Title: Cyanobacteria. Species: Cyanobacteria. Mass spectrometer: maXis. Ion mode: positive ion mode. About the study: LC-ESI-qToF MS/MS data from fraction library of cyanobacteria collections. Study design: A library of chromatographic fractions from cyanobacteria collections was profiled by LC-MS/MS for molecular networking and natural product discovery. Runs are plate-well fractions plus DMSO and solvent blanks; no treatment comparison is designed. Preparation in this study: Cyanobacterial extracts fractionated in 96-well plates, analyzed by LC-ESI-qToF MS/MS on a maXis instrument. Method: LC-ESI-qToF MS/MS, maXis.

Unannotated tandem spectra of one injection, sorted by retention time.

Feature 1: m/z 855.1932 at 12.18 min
227.060 100
295.082 39
363.103 33
852.979 27
583.151 25
685.777 23
652.184 23
228.062 22
194.208 22
853.106 19
651.206 19
190.201 18
159.207 17
584.117 16
243.040 16
618.716 16
649.810 16
431.121 16

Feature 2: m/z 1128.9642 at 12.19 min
466.759 100
467.762 35
227.062 15
467.448 9
499.143 9
431.120 8
686.768 8
631.223 8
564.075 7
448.123 6
666.130 6
703.210 6
423.083 6
447.125 6
1113.262 6
516.134 6
1052.220 6
243.047 6

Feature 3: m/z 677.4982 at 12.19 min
663.771 100
495.506 48
551.594 47
439.414 38
675.806 29
664.778 27
608.815 20
496.506 20
591.763 18
435.496 16
607.683 15
440.414 15
553.608 14
348.411 14
675.851 14
541.177 12
637.725 12
225.179 11

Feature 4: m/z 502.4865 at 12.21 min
227.062 100
228.068 37
363.102 23
303.140 21
223.247 20
184.983 20
500.605 20
259.154 19
159.045 19
364.112 19
302.039 19
267.807 18
244.067 17
291.286 17
253.008 16
437.456 16
229.072 15
500.764 15

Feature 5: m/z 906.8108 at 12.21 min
227.063 100
771.233 30
363.107 30
431.126 28
635.191 23
904.043 20
159.040 19
905.021 14
636.199 14
703.210 10
685.767 10
299.115 10
295.081 9
721.821 9
559.525 9
841.972 9
703.306 9
305.311 8

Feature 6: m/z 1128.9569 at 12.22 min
466.766 100
467.767 36
363.097 27
227.062 18
431.127 15
448.121 15
635.225 13
854.230 13
473.492 10
518.162 10
810.007 10
465.477 10
467.838 10
532.728 10
915.780 10
437.406 10
159.037 9
359.324 9

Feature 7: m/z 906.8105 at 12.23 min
227.064 100
703.216 49
635.195 40
159.043 31
771.239 27
905.081 25
363.109 24
567.173 24
904.083 21
905.020 20
499.148 16
904.018 16
839.268 15
295.096 13
431.136 12
839.924 11
568.176 9
772.242 9

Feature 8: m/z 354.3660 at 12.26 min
154.166 100
228.229 96
241.036 84
145.055 81
351.049 70
217.034 68
234.290 63
249.928 61

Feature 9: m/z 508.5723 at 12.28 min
439.365 100
340.721 78
227.062 67
279.330 66
506.768 65
296.159 63
442.526 57
506.815 55
431.125 53
264.233 52
343.391 51
177.198 50
371.346 50
506.607 50
441.509 49
506.674 49
495.569 48
205.163 47

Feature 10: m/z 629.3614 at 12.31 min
627.789 100
227.057 81
363.101 42
558.746 34
626.853 32
123.043 26
609.732 25
625.772 25
626.782 25
300.353 25
499.141 24
608.729 22
437.396 21
539.660 21
207.199 20
625.156 20
627.557 20
166.163 19

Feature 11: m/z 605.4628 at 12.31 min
603.688 100
227.066 33
438.088 27
603.787 21
279.323 21
165.003 21
334.844 19
363.099 19
562.852 19
168.088 19
215.184 18
257.322 18
458.364 18
237.262 18
244.052 17
159.035 17
345.130 17
517.788 17

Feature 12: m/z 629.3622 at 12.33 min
627.789 100
227.056 79
558.739 68
209.189 61
349.359 60
625.923 50
339.361 48
357.320 47
319.369 46
336.412 44
563.176 44
159.148 43
423.071 43
159.190 42
217.185 38
598.702 37
219.020 37
290.318 37

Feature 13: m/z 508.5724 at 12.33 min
227.059 100
484.495 59
233.187 58
506.756 55
431.114 51
299.063 50
506.689 50
189.135 45
505.676 45
212.249 43
491.673 42
175.018 41
506.653 41
505.539 37

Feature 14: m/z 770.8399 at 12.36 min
227.057 100
431.116 48
499.140 34
159.038 24
567.164 23
363.095 17
635.171 14
500.140 13
703.210 13
767.970 12
687.646 10
500.209 9
635.121 9
768.968 8
505.562 8
768.897 8
457.465 8
567.224 8

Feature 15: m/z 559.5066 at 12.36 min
421.086 100
557.708 79
557.410 75
524.619 66
223.201 65
445.091 57
465.360 56
227.063 55
279.286 52
277.310 49
353.063 49
551.302 48
159.040 47
217.150 47
217.023 46
290.312 46
295.070 46
557.649 46

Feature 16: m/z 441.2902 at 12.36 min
439.717 100
337.348 48
439.443 47
439.684 47
217.028 46
267.277 43
438.712 43
227.057 42
438.756 34

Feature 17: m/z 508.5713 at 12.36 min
441.509 100
505.664 93
227.062 40
494.743 33
437.442 31
310.313 31
496.520 31
314.359 30
499.123 29
505.603 29
506.663 29
444.356 28
300.033 27
315.302 27
505.785 27
159.035 27
441.164 27
370.048 26

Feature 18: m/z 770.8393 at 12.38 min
227.062 100
499.140 36
159.039 35
567.162 35
363.098 30
635.184 26
431.122 18
637.720 17
767.957 16
568.171 14
485.558 10
708.911 10
768.953 10
638.722 10
210.082 9
405.430 9
345.374 9
511.520 9

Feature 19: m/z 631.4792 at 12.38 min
227.062 100
363.102 89
431.123 64
159.040 63
629.778 37
499.143 24
628.823 18
629.425 17
91.020 17
545.694 17
295.076 15
261.273 14
228.069 14
226.160 13
349.375 13
629.340 13
290.328 12
319.366 12

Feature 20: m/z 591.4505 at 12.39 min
589.745 100
457.058 77
588.775 77
589.799 76
589.684 67
252.992 64
159.045 58
588.656 53
275.343 51
153.127 50
343.423 50
386.441 50
589.599 47
250.273 46
227.062 45
563.892 45
150.168 40
389.036 40

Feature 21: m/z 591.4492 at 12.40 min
589.687 100
588.787 87
589.776 58
227.063 41
279.323 30
457.079 25
556.177 24
321.023 24
525.438 22
247.296 20
218.222 19
143.014 19
353.985 19
589.383 19
126.045 18
252.999 17
507.544 17
336.785 17

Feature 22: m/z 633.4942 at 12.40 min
227.063 100
631.806 61
363.105 57
431.126 50
159.041 45
499.143 30
567.180 13
630.817 13
228.062 13
438.093 10
535.775 10
569.657 10
432.132 10
355.359 10
449.357 9
379.375 9
293.093 9
616.793 9

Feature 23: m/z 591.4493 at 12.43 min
589.757 100
589.748 61
588.793 53
589.687 44
227.067 37
251.290 28
353.081 28
588.845 25
184.984 25
389.055 19
588.753 19
363.110 19
543.743 17
159.039 16
312.288 15
387.071 15
534.530 15
317.368 15

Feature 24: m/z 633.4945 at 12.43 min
631.810 100
363.111 72
227.067 61
431.132 60
159.042 44
499.156 22
295.088 21
567.177 11
630.824 10
91.023 8
432.139 8
495.199 8
228.066 8
235.254 8
220.201 8
319.381 8
580.427 7
303.312 7

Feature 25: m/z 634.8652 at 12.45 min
431.131 100
227.067 72
363.106 70
632.812 53
159.043 34
631.808 31
499.147 19
355.365 18
569.674 17
379.388 14
571.729 13
432.131 12
545.693 12
295.082 11
319.379 11
433.139 11
452.506 11
337.347 11

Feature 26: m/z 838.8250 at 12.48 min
227.008 100
567.032 40
363.017 30
703.039 27
431.030 26
159.005 25
635.043 22
836.806 13
295.020 13
228.012 12
585.396 12
324.259 9
499.019 9
301.284 9
491.455 9
288.186 8
757.239 8
181.089 8

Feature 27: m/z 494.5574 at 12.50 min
227.006 100
363.018 26
295.012 21
159.003 20
492.571 12
491.457 10
421.003 9
492.667 9
283.329 9
276.998 9
303.311 9
289.003 8
319.308 8
437.368 8
469.929 8
229.016 8
433.206 8
184.930 8

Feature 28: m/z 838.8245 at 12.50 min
227.008 100
567.028 34
703.041 22
431.022 22
635.037 18
159.004 18
363.015 17
295.007 15
771.043 13
583.406 11
499.026 11
584.399 9
432.025 9
637.036 8
303.297 7
217.903 7
246.144 7
157.026 7

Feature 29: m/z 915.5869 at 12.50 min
227.010 100
363.015 55
660.544 50
159.003 45
659.520 45
467.662 39
253.268 36
911.814 35
913.837 35
643.593 32
639.429 30
911.906 30
593.400 27
779.711 26
467.412 26
557.485 26
706.641 26
733.698 26
